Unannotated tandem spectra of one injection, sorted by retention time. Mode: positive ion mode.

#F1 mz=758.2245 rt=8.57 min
147.0655 ... 2 | 207.0315 ... 1 | 221.0845 ... 3 | 266.9998 ... 1 | 281.0517 ... 17 | 295.1014 ... 1 | 299.0634 ... 1 | 326.9682 ... 1
341.0186 ... 7 | 355.0703 ... 5 | 415.0370 ... 5 | 429.0891 ... 9 | 475.0082 ... 1 | 503.1082 ... 13 | 758.2238 ... 100

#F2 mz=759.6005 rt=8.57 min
59.0640 ... 4 | 147.0646 ... 4 | 148.0669 ... 1 | 184.0727 ... 8 | 207.0346 ... 3 | 208.0311 ... 2 | 221.0837 ... 6 | 222.0859 ... 3
267.0023 ... 3 | 281.0520 ... 22 | 282.0525 ... 11 | 299.0626 ... 2 | 326.9677 ... 4 | 327.9652 ... 2 | 341.0185 ... 9 | 342.0171 ... 6
355.0709 ... 5 | 356.0711 ... 6 | 415.0315 ... 2 | 415.0515 ... 2 | 416.0381 ... 5 | 429.0909 ... 8 | 430.0888 ... 11 | 430.1331 ... 1
474.9958 ... 2 | 503.1097 ... 7 | 504.1096 ... 18 | 759.5923 ... 100

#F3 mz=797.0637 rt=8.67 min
217.0178 ... 2 | 324.9097 ... 1 | 340.9062 ... 2 | 411.0466 ... 2 | 427.0134 ... 9 | 445.0237 ... 1 | 500.9231 ... 3 | 516.9180 ... 4
518.9366 ... 3 | 523.4718 ... 13 | 551.5089 ... 7 | 560.9929 ... 3 | 585.0425 ... 1 | 601.1176 ... 2 | 603.0314 ... 100 | 621.0427 ... 2
797.0618 ... 57

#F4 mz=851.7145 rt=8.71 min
184.0762 ... 1 | 549.4851 ... 1 | 551.5030 ... 4 | 552.5057 ... 4 | 552.5292 ... 1 | 553.5049 ... 1 | 575.4943 ... 1 | 577.5179 ... 4
577.5467 ... 1 | 578.5267 ... 12 | 595.4744 ... 1 | 606.5692 ... 1 | 657.5117 ... 2 | 657.5331 ... 1 | 668.6318 ... 1 | 761.5057 ... 1
791.5518 ... 1 | 791.5969 ... 1 | 792.6243 ... 3 | 792.6887 ... 1 | 816.6851 ... 2 | 834.7266 ... 1 | 851.7099 ... 100

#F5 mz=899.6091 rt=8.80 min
116.9687 ... 9 | 184.0732 ... 5 | 195.0351 ... 55 | 196.0385 ... 3 | 263.2336 ... 4 | 265.2515 ... 3 | 577.5081 ... 4 | 597.4803 ... 6
599.5059 ... 45 | 600.5103 ... 78 | 601.5234 ... 80 | 602.5212 ... 100 | 603.5345 ... 6 | 604.5358 ... 9 | 616.4932 ... 4 | 621.4872 ... 3
705.5928 ... 8 | 705.6692 ... 13 | 839.5637 ... 4 | 863.5348 ... 5 | 877.7252 ... 16 | 877.7718 ... 4 | 881.7307 ... 5 | 882.7621 ... 60
896.8630 ... 3 | 896.9263 ... 3 | 896.9728 ... 6 | 899.6136 ... 55

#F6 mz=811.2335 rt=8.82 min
558.1660 ... 2 | 616.1800 ... 15 | 617.1812 ... 100 | 808.6320 ... 1

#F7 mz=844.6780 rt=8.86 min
114.9542 ... 1 | 116.9685 ... 5 | 134.9803 ... 1 | 152.9885 ... 1 | 184.0728 ... 7 | 185.0760 ... 1 | 195.0357 ... 90 | 546.4642 ... 2
547.4710 ... 12 | 573.4913 ... 1 | 599.5072 ... 7 | 632.6427 ... 4 | 650.6516 ... 1 | 784.4352 ... 1 | 826.6996 ... 1 | 827.7134 ... 5
841.9896 ... 1 | 844.6775 ... 100

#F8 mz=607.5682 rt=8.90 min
83.0830 ... 1 | 195.0358 ... 1 | 217.0218 ... 3 | 377.2794 ... 1 | 413.2682 ... 4 | 439.2175 ... 1 | 607.5682 ... 100

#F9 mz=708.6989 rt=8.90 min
59.0634 ... 17 | 264.2676 ... 1 | 409.3329 ... 7 | 411.3489 ... 3 | 435.3472 ... 4 | 491.4118 ... 1 | 575.5020 ... 3 | 603.5378 ... 4
632.6391 ... 4 | 650.6517 ... 1 | 706.4248 ... 1 | 708.6995 ... 100

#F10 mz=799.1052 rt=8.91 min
217.0173 ... 50 | 393.0381 ... 3 | 411.0479 ... 100 | 587.0570 ... 12 | 605.0754 ... 30 | 781.0829 ... 5 | 799.1069 ... 12

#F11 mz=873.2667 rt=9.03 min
59.0626 ... 3 | 59.0680 ... 1 | 83.0979 ... 2 | 95.0869 ... 1 | 147.1167 ... 2 | 245.2272 ... 3 | 263.2407 ... 5 | 573.4869 ... 18
573.5334 ... 3 | 575.5001 ... 94 | 576.5056 ... 5 | 576.5201 ... 4 | 599.5002 ... 29 | 599.5251 ... 10 | 601.5188 ... 10 | 602.5264 ... 2
812.9931 ... 1 | 855.7248 ... 2 | 855.7447 ... 14 | 856.7540 ... 4 | 873.2706 ... 100

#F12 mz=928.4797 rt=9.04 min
59.0639 ... 2 | 195.0336 ... 1 | 734.5577 ... 1 | 734.6094 ... 1 | 827.3854 ... 1 | 843.4246 ... 4 | 843.4921 ... 1 | 870.4240 ... 4
870.4677 ... 1 | 871.4304 ... 1 | 893.6993 ... 1 | 901.4767 ... 14 | 928.4863 ... 100

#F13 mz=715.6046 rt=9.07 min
59.0612 ... 1 | 150.1064 ... 2 | 161.1322 ... 5 | 165.0874 ... 1 | 217.1952 ... 2 | 397.3911 ... 15 | 445.1957 ... 3 | 445.2090 ... 12
463.2154 ... 1 | 600.5078 ... 1 | 686.6400 ... 14 | 715.6024 ... 100

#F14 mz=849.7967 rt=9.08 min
263.2359 ... 2 | 264.2388 ... 1 | 313.2744 ... 2 | 547.4626 ... 7 | 548.4739 ... 6 | 549.4854 ... 15 | 550.4939 ... 25 | 551.5060 ... 25
552.5076 ... 36 | 569.4554 ... 2 | 574.6777 ... 2 | 575.5042 ... 46 | 576.5065 ... 100 | 576.7050 ... 2 | 577.5134 ... 4 | 577.5400 ... 2
578.5208 ... 14 | 603.5336 ... 6 | 604.5439 ... 13 | 621.4785 ... 3 | 832.7490 ... 3 | 847.1038 ... 2

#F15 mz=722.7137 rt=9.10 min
59.0639 ... 10 | 59.0743 ... 4 | 135.1132 ... 2 | 369.3541 ... 5 | 425.3532 ... 1 | 449.3687 ... 3 | 646.6489 ... 2 | 664.6469 ... 3
705.4948 ... 2 | 722.7158 ... 100

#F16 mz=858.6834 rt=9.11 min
116.9681 ... 6 | 184.0724 ... 52 | 195.0356 ... 100 | 264.2672 ... 3 | 561.4877 ... 21 | 573.4882 ... 7 | 575.5056 ... 7 | 576.3734 ... 4
599.4917 ... 4 | 599.5210 ... 7 | 601.5196 ... 5 | 675.5314 ... 10 | 763.5144 ... 14 | 775.5380 ... 7 | 775.5674 ... 8 | 793.5601 ... 11
798.4621 ... 3 | 799.5372 ... 12 | 820.4455 ... 4 | 823.5851 ... 3 | 823.6143 ... 5 | 824.5781 ... 12 | 840.6608 ... 3 | 841.5824 ... 4
853.7134 ... 4 | 853.7399 ... 16 | 855.9908 ... 6 | 858.6868 ... 87

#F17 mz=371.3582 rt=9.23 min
82.0790 ... 3 | 97.0959 ... 4 | 116.9685 ... 50 | 118.9850 ... 4 | 123.1159 ... 4 | 129.0536 ... 3 | 130.9843 ... 3 | 133.0998 ... 4
134.1067 ... 3 | 134.9783 ... 5 | 150.1341 ... 3 | 152.9868 ... 5 | 161.1367 ... 3 | 162.1356 ... 3 | 177.1630 ... 5 | 184.8567 ... 3
190.1673 ... 3 | 192.8978 ... 3 | 195.0360 ... 100 | 258.2575 ... 3 | 266.9993 ... 4 | 268.9482 ... 13 | 268.9607 ... 4 | 310.9957 ... 13
329.0096 ... 32 | 353.0413 ... 5 | 355.0658 ... 3 | 371.3588 ... 91

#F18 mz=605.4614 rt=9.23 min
217.0181 ... 100 | 243.1969 ... 6 | 293.2239 ... 33 | 335.1786 ... 13 | 411.0504 ... 66 | 411.0739 ... 4 | 587.0642 ... 25

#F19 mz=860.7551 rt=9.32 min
59.0675 ... 1 | 59.0707 ... 1 | 184.0777 ... 6 | 195.0313 ... 1 | 195.0432 ... 1 | 561.4870 ... 12 | 561.5057 ... 6 | 562.4877 ... 2
563.4517 ... 2 | 563.5043 ... 16 | 574.4812 ... 3 | 575.4915 ... 1 | 575.5184 ... 6 | 587.5039 ... 3 | 587.5257 ... 2 | 589.5225 ... 6
600.5161 ... 2 | 601.5131 ... 19 | 603.5377 ... 3 | 675.6268 ... 1 | 737.4397 ... 6 | 765.5319 ... 6 | 782.5946 ... 7 | 800.4586 ... 4
830.6564 ... 1 | 843.6762 ... 3 | 843.7479 ... 2 | 860.7629 ... 100

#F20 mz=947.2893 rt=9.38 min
59.0632 ... 5 | 233.2409 ... 1 | 863.0966 ... 1 | 886.7393 ... 5 | 887.0691 ... 4 | 887.1154 ... 4 | 932.7890 ... 3 | 947.2917 ... 100

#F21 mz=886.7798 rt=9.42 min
184.0714 ... 1 | 277.2184 ... 1 | 551.5041 ... 1 | 571.4704 ... 1 | 575.5061 ... 10 | 587.5030 ... 3 | 587.5280 ... 1 | 589.4859 ... 3
589.5189 ... 9 | 591.5378 ... 1 | 599.5078 ... 4 | 601.5126 ... 7 | 602.5121 ... 1 | 603.5333 ... 1 | 604.5411 ... 1 | 613.4826 ... 3
613.5098 ... 1 | 615.5035 ... 1 | 798.6314 ... 3 | 801.7072 ... 1 | 803.4822 ... 2 | 828.7241 ... 1 | 851.6042 ... 1 | 851.7181 ... 2
868.6320 ... 1 | 869.7435 ... 10 | 883.9766 ... 2 | 886.7803 ... 100

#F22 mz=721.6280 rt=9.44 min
59.0640 ... 10 | 184.0738 ... 1 | 369.3481 ... 1 | 381.3513 ... 1 | 381.3755 ... 1 | 382.3467 ... 1 | 382.3664 ... 1 | 400.3633 ... 1
451.2247 ... 3 | 579.5261 ... 3 | 580.5417 ... 6 | 719.3784 ... 2 | 721.6266 ... 100

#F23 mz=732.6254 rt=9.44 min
81.0717 ... 1 | 135.1212 ... 1 | 161.1360 ... 1 | 184.0719 ... 2 | 189.1650 ... 1 | 201.1646 ... 2 | 203.1829 ... 1 | 239.1801 ... 1
269.2290 ... 1 | 317.3167 ... 1 | 319.2239 ... 6 | 323.2708 ... 1 | 367.3351 ... 3 | 367.3512 ... 2 | 369.3509 ... 40 | 371.3556 ... 2
393.3521 ... 4 | 411.3596 ... 5 | 463.3087 ... 2 | 630.5356 ... 1 | 630.5623 ... 1 | 648.5521 ... 2 | 672.5150 ... 2 | 687.5797 ... 13
697.5924 ... 1 | 714.6304 ... 2 | 715.5829 ... 1 | 732.6335 ... 100

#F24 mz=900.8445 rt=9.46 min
263.2376 ... 1 | 265.2521 ... 2 | 339.2904 ... 1 | 575.5038 ... 1 | 599.5048 ... 7 | 599.6181 ... 1 | 600.5084 ... 4 | 601.5209 ... 100
602.5234 ... 7 | 603.5352 ... 60 | 627.5377 ... 2 | 865.7690 ... 3 | 883.7764 ... 17

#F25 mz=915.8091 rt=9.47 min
59.0636 ... 2 | 195.0348 ... 1 | 277.2161 ... 2 | 278.2213 ... 1 | 577.5203 ... 6 | 578.5287 ... 8 | 594.5192 ... 2 | 598.4900 ... 1
599.5130 ... 2 | 600.5065 ... 3 | 600.5231 ... 1 | 601.5308 ... 1 | 602.5216 ... 2 | 602.5613 ... 1 | 603.5282 ... 3 | 604.5355 ... 3
604.5524 ... 1 | 614.4866 ... 2 | 615.5070 ... 7 | 616.5034 ... 13 | 617.5135 ... 2 | 618.5217 ... 4 | 618.5464 ... 1 | 623.4995 ... 1
624.5073 ... 4 | 880.7498 ... 17 | 898.7628 ... 24 | 915.8006 ... 100

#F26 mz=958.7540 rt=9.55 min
59.0651 ... 3 | 116.9670 ... 1 | 337.2662 ... 2 | 361.2835 ... 4 | 428.3849 ... 1 | 575.4957 ... 4 | 576.5208 ... 2 | 577.5232 ... 23
578.5168 ... 5 | 578.5317 ... 3 | 579.5410 ... 7 | 597.4863 ... 2 | 602.5345 ... 2 | 603.5346 ... 13 | 605.5396 ... 3 | 623.5031 ... 8
626.5414 ... 3 | 637.4871 ... 8 | 647.5006 ... 18 | 647.5540 ... 1 | 841.7614 ... 2 | 876.7141 ... 3 | 898.5233 ... 4 | 940.5366 ... 3
941.7177 ... 4 | 941.7686 ... 8 | 955.6962 ... 1 | 958.7433 ... 100

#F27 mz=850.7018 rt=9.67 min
239.2366 ... 1 | 295.0696 ... 1 | 547.3435 ... 2 | 549.4865 ... 3 | 550.4938 ... 3 | 551.5046 ... 44 | 552.5047 ... 4 | 553.5105 ... 4
575.5023 ... 2 | 576.5071 ... 10 | 577.5197 ... 100 | 579.5454 ... 1 | 605.5523 ... 3 | 799.6323 ... 3 | 815.6602 ... 5 | 833.7550 ... 1
848.0670 ... 2 | 850.7006 ... 47

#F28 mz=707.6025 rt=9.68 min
71.0869 ... 2 | 165.0916 ... 23 | 175.0771 ... 1 | 191.1075 ... 1 | 203.1068 ... 6 | 205.1225 ... 5 | 229.1925 ... 1 | 231.1368 ... 6
245.1697 ... 3 | 261.2746 ... 2 | 288.2724 ... 2 | 367.3394 ... 2 | 368.3410 ... 6 | 369.2425 ... 4 | 369.3510 ... 23 | 370.3517 ... 8
399.3635 ... 1 | 409.3094 ... 4 | 427.3565 ... 28 | 429.3770 ... 15 | 441.2928 ... 16 | 445.3706 ... 22 | 523.4479 ... 5 | 630.5501 ... 4
672.5921 ... 6 | 707.6008 ... 100

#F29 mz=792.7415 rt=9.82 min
183.1736 ... 2 | 211.2048 ... 1 | 245.2256 ... 1 | 263.2389 ... 4 | 265.2532 ... 2 | 491.4117 ... 2 | 493.4263 ... 76 | 495.4415 ... 80
519.4423 ... 82 | 521.4574 ... 34 | 547.4731 ... 78 | 549.4869 ... 13 | 573.6885 ... 1 | 575.5055 ... 100 | 577.5164 ... 3 | 603.5360 ... 39
775.6824 ... 6 | 790.2068 ... 3

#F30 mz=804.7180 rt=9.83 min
221.0497 ... 5 | 222.0533 ... 3 | 473.3282 ... 4 | 491.4109 ... 5 | 493.4267 ... 10 | 495.4459 ... 15 | 505.4227 ... 3 | 507.4428 ... 16
509.4568 ... 4 | 519.4428 ... 16 | 521.4735 ... 3 | 531.4637 ... 3 | 533.4570 ... 8 | 545.4673 ... 7 | 547.4742 ... 28 | 549.4882 ... 6
559.4800 ... 4 | 575.5053 ... 33 | 603.5397 ... 6 | 714.5771 ... 3 | 744.6194 ... 29 | 745.4707 ... 3 | 762.6420 ... 6 | 786.6691 ... 18
786.7071 ... 4 | 786.7677 ... 7 | 786.8095 ... 4 | 804.7080 ... 100

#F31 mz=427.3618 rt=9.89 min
123.0945 ... 5 | 139.1118 ... 3 | 165.0959 ... 11 | 177.0895 ... 13 | 185.1203 ... 37 | 191.1114 ... 4 | 195.0365 ... 12 | 203.1125 ... 6
203.1286 ... 6 | 231.1389 ... 11 | 232.9977 ... 9 | 315.2521 ... 5 | 427.3607 ... 100

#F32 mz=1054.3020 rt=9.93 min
147.0647 ... 1 | 157.1103 ... 1 | 184.0737 ... 6 | 185.0762 ... 1 | 203.1819 ... 1 | 207.0320 ... 2 | 221.0880 ... 4 | 267.0117 ... 1
281.0507 ... 5 | 287.2427 ... 1 | 295.1016 ... 1 | 313.2478 ... 1 | 341.0194 ... 2 | 355.0695 ... 12 | 355.0970 ... 1 | 361.2787 ... 1
387.2927 ... 1 | 415.0379 ... 2 | 429.0955 ... 8 | 503.1055 ... 6 | 577.1252 ... 2 | 647.5076 ... 2 | 664.9950 ... 1 | 673.5223 ... 13
769.6466 ... 3 | 859.9920 ... 2 | 860.0263 ... 2 | 1054.2996 ... 100

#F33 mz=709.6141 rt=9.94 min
71.0911 ... 1 | 81.0825 ... 2 | 165.0914 ... 12 | 177.0940 ... 2 | 189.0952 ... 4 | 203.1086 ... 5 | 205.1269 ... 2 | 231.1367 ... 5
245.1531 ... 3 | 301.2207 ... 2 | 329.2482 ... 1 | 349.2098 ... 1 | 427.3589 ... 37 | 427.4053 ... 5 | 429.3752 ... 3 | 445.3536 ... 3
445.3766 ... 13 | 560.4550 ... 3 | 709.6152 ... 100

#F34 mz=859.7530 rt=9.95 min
59.0601 ... 1 | 59.0665 ... 1 | 195.0356 ... 3 | 337.2696 ... 2 | 559.4865 ... 3 | 560.4796 ... 7 | 561.4771 ... 2 | 561.4932 ... 5
562.4928 ... 17 | 563.4847 ... 1 | 599.5118 ... 1 | 600.4896 ... 2 | 600.5042 ... 1 | 602.5375 ... 4 | 603.5666 ... 1 | 825.7049 ... 3
829.6501 ... 4 | 841.7955 ... 1 | 842.7286 ... 5 | 856.7418 ... 6 | 859.7502 ... 100

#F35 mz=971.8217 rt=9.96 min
203.1785 ... 6 | 270.2275 ... 4 | 287.2375 ... 7 | 337.2740 ... 8 | 338.2760 ... 5 | 621.4828 ... 4 | 622.4955 ... 9 | 623.5038 ... 20
624.5086 ... 28 | 625.5164 ... 5 | 626.5174 ... 5 | 645.4850 ... 16 | 648.5123 ... 6 | 649.5189 ... 51 | 650.5237 ... 100 | 651.5365 ... 6
652.5384 ... 14 | 669.4850 ... 7 | 673.5180 ... 13 | 674.5250 ... 28 | 676.5414 ... 5 | 906.6464 ... 4 | 949.7271 ... 86 | 954.7662 ... 49
968.7012 ... 9

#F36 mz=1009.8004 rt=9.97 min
195.0362 ... 2 | 623.4996 ... 5 | 647.4639 ... 1 | 647.5096 ... 2 | 663.4982 ... 2 | 875.7277 ... 2 | 924.7186 ... 6 | 927.7303 ... 12
927.7847 ... 2 | 949.7287 ... 100 | 951.7360 ... 83 | 1006.3450 ... 1 | 1006.6056 ... 2 | 1009.8063 ... 47

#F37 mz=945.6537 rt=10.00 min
203.1800 ... 6 | 269.2264 ... 6 | 270.2293 ... 3 | 287.2379 ... 6 | 288.2434 ... 3 | 337.2737 ... 13 | 338.2796 ... 7 | 361.2744 ... 3
598.4970 ... 3 | 600.5117 ... 3 | 622.5035 ... 4 | 623.5050 ... 59 | 624.5092 ... 100 | 625.5216 ... 6 | 626.5257 ... 8 | 647.5096 ... 6
648.5082 ... 13 | 910.7377 ... 4 | 927.7474 ... 2 | 928.7510 ... 27 | 942.7548 ... 3

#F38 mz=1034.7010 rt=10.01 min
624.5031 ... 2 | 876.7097 ... 3 | 876.7405 ... 4 | 933.7772 ... 2 | 949.5291 ... 5 | 949.7281 ... 77 | 952.7484 ... 2 | 965.7088 ... 4
976.7498 ... 21 | 985.7858 ... 5 | 1001.8213 ... 5 | 1016.7488 ... 2 | 1034.7021 ... 100

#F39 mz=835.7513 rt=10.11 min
184.0742 ... 8 | 521.4594 ... 7 | 535.4754 ... 1 | 536.4736 ... 4 | 537.4894 ... 3 | 538.4972 ... 8 | 547.4742 ... 2 | 549.4882 ... 2
549.5069 ... 5 | 550.3578 ... 1 | 550.4918 ... 2 | 561.4853 ... 2 | 561.5088 ... 4 | 562.4880 ... 9 | 563.5137 ... 1 | 564.5043 ... 4
575.4807 ... 1 | 575.5107 ... 4 | 576.4973 ... 5 | 576.5121 ... 6 | 576.5384 ... 1 | 577.5102 ... 2 | 577.5253 ... 3 | 590.5250 ... 5
817.6345 ... 4 | 817.6717 ... 2 | 818.7300 ... 3 | 835.7479 ... 100

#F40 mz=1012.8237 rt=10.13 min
147.1168 ... 3 | 175.1452 ... 2 | 189.1638 ... 2 | 203.1792 ... 9 | 213.1681 ... 2 | 269.2267 ... 7 | 287.2403 ... 7 | 313.2727 ... 3
337.2742 ... 7 | 339.2907 ... 20 | 361.2839 ... 6 | 393.3079 ... 3 | 599.5030 ... 14 | 601.5191 ... 15 | 623.5043 ... 11 | 625.5203 ... 100
647.5067 ... 22 | 649.5244 ... 7 | 651.5172 ... 3 | 673.5193 ... 5 | 911.7451 ... 2 | 927.7386 ... 20 | 927.7861 ... 3 | 929.7626 ... 5
951.7587 ... 3 | 952.7468 ... 19 | 954.7603 ... 5 | 1012.8110 ... 10

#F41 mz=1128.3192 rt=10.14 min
147.0684 ... 3 | 184.0722 ... 2 | 221.0799 ... 1 | 221.0904 ... 4 | 266.9957 ... 1 | 281.0548 ... 4 | 295.1031 ... 5 | 341.0125 ... 3
355.0731 ... 9 | 415.0245 ... 1 | 415.0633 ... 2 | 429.0915 ... 14 | 503.1100 ... 6 | 603.5311 ... 10 | 603.5579 ... 2 | 604.5371 ... 23
825.7661 ... 1 | 826.7968 ... 6 | 827.7847 ... 12 | 828.7964 ... 34 | 830.8144 ... 2 | 952.7686 ... 2 | 985.6093 ... 2 | 1111.0575 ... 2
1111.2997 ... 3 | 1111.3137 ... 1 | 1124.7728 ... 2 | 1128.3190 ... 100

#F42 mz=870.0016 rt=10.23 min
264.2691 ... 20 | 265.2744 ... 20 | 277.2204 ... 10 | 509.4540 ... 5 | 564.5156 ... 17 | 575.4967 ... 51 | 589.4575 ... 12 | 589.4805 ... 28
589.6031 ... 18 | 613.4854 ... 100 | 811.6199 ... 28 | 851.7094 ... 21 | 851.7238 ... 35 | 852.7759 ... 7

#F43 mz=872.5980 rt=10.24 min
239.2365 ... 2 | 245.2268 ... 2 | 261.2215 ... 2 | 263.2375 ... 5 | 313.2742 ... 3 | 319.2634 ... 1 | 337.2747 ... 2 | 525.4678 ... 1
573.4897 ... 10 | 573.6834 ... 2 | 575.5049 ... 100 | 577.5192 ... 10 | 597.6083 ... 1 | 599.5049 ... 82 | 601.5203 ... 4 | 837.7357 ... 4
855.7469 ... 43 | 870.0021 ... 3

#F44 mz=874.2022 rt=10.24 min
261.2222 ... 1 | 263.2374 ... 3 | 264.2408 ... 2 | 313.2746 ... 2 | 337.2748 ... 1 | 573.4891 ... 3 | 574.4919 ... 6 | 574.6904 ... 1
575.5057 ... 54 | 576.5087 ... 100 | 577.5181 ... 4 | 578.5227 ... 6 | 599.5057 ... 31 | 600.5090 ... 67 | 601.5196 ... 2 | 602.5241 ... 3
838.7386 ... 3 | 856.7502 ... 35 | 871.0003 ... 2

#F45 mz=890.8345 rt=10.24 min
236.2415 ... 1 | 250.2535 ... 1 | 263.2385 ... 3 | 264.2703 ... 13 | 314.2826 ... 1 | 564.5037 ... 1 | 568.5125 ... 1 | 574.4941 ... 1
575.5078 ... 7 | 576.5109 ... 14 | 577.5098 ... 1 | 578.5186 ... 2 | 579.5413 ... 3 | 586.5912 ... 18 | 591.5368 ... 3 | 592.5287 ... 1
599.5069 ... 4 | 600.5107 ... 9 | 603.5381 ... 2 | 608.4722 ... 1 | 855.7177 ... 1 | 856.7392 ... 1 | 873.7567 ... 1 | 873.7847 ... 1
888.0635 ... 1 | 888.8750 ... 1 | 890.8346 ... 100

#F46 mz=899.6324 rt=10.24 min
245.2263 ... 1 | 263.2382 ... 3 | 264.2396 ... 1 | 265.2539 ... 1 | 319.2639 ... 1 | 337.2743 ... 2 | 339.2914 ... 2 | 340.2961 ... 1
599.5048 ... 35 | 600.5090 ... 62 | 601.5210 ... 61 | 602.5240 ... 100 | 603.5375 ... 2 | 604.5397 ... 3 | 864.7554 ... 3 | 881.7635 ... 6
882.7667 ... 45 | 896.9443 ... 2

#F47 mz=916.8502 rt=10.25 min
262.2531 ... 6 | 264.2684 ... 7 | 599.5062 ... 2 | 600.5065 ... 3 | 601.5198 ... 3 | 602.5236 ... 5 | 603.5299 ... 1 | 605.5482 ... 14
612.5091 ... 1 | 612.6088 ... 16 | 899.7682 ... 1 | 913.9268 ... 1 | 916.8492 ... 100

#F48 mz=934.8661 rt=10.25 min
175.1474 ... 3 | 203.1795 ... 8 | 262.2525 ... 12 | 264.2697 ... 16 | 269.2283 ... 8 | 287.2397 ... 7 | 295.2391 ... 4 | 313.2499 ... 3
313.2806 ... 4 | 327.2896 ... 13 | 337.2725 ... 4 | 575.5031 ... 58 | 577.5239 ... 5 | 589.5209 ... 12 | 601.5212 ... 11 | 612.6106 ... 27
613.5189 ... 91 | 623.5079 ... 5 | 625.5206 ... 20 | 630.6190 ... 47 | 647.5074 ... 16 | 649.5250 ... 25 | 899.7581 ... 5 | 905.7589 ... 4
916.8500 ... 100 | 917.7635 ... 19 | 922.7902 ... 5 | 931.8446 ... 4

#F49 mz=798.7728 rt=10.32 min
212.2106 ... 1 | 239.2367 ... 2 | 495.4384 ... 1 | 496.4429 ... 4 | 497.4494 ... 2 | 523.4744 ... 25 | 523.8456 ... 1 | 524.4773 ... 87
525.4795 ... 100 | 551.5031 ... 11 | 551.7861 ... 1 | 552.5074 ... 46 | 553.5118 ... 59 | 580.5349 ... 1 | 581.5474 ... 2 | 796.2380 ... 1

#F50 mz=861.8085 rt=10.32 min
263.2400 ... 3 | 338.2746 ... 3 | 557.5081 ... 3 | 561.4894 ... 40 | 562.4917 ... 100 | 563.5053 ... 55 | 564.5081 ... 97 | 573.4935 ... 5
574.4942 ... 9 | 575.5037 ... 21 | 576.5074 ... 30 | 578.5295 ... 3 | 587.5057 ... 19 | 588.5098 ... 41 | 589.5115 ... 3 | 590.5234 ... 9
601.5216 ... 37 | 602.5211 ... 72 | 603.5399 ... 6 | 604.5357 ... 6 | 605.5131 ... 4 | 616.5339 ... 3 | 826.7466 ... 5 | 844.7536 ... 18

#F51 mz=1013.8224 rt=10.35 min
625.5186 ... 5 | 649.5107 ... 1 | 931.7584 ... 16 | 953.6146 ... 5 | 953.7446 ... 7 | 953.7656 ... 11 | 953.7878 ... 2 | 955.7689 ... 27
955.8082 ... 4 | 980.7208 ... 4 | 980.7794 ... 100 | 980.8196 ... 1 | 981.5117 ... 5 | 1013.8201 ... 12

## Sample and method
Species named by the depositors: Homo sapiens/Rattus norvegicus
Study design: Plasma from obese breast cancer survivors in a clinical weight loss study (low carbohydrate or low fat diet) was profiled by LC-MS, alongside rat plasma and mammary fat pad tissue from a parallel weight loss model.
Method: QTOF positive mode
Title: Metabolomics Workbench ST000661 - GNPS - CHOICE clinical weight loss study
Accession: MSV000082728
